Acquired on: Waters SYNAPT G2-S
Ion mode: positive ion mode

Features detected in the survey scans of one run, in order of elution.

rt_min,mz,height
0.71,246.852,7.2e2
0.78,89.936,7.1e2
0.96,230.878,8.8e2
0.99,136.924,8.1e2
1.00,84.956,1.6e3
1.00,214.906,8.6e2
1.03,188.977,1.3e3
1.03,256.961,9.7e2
1.04,240.988,1.8e3
1.04,136.966,8.2e2
1.05,188.978,1.1e3
1.08,162.048,2.1e3
1.08,179.022,1.4e3
1.08,423.103,1.3e3
1.08,318.080,1.1e3
1.08,345.010,7.3e2
1.09,163.048,5.5e3
1.09,267.070,1.9e3
1.09,319.081,1.8e3
1.09,630.147,1.1e3
1.09,631.146,9.5e2
1.09,370.092,9.0e2
1.09,683.158,8.6e2
1.09,215.059,7.9e2
1.09,335.055,7.0e2
1.09,59.026,7.0e2
1.10,204.949,1.2e3
1.10,371.092,1.1e3
1.10,266.069,9.7e2
1.10,579.138,6.9e2
1.10,527.126,6.7e2
1.11,175.948,7.9e2
1.24,72.934,1.7e3
1.24,195.902,1.1e3
1.24,191.931,6.7e2
1.29,137.981,8.6e2
1.31,130.960,1.1e3
1.37,89.936,7.2e2
1.43,190.924,1.0e3
1.62,193.920,8.0e2
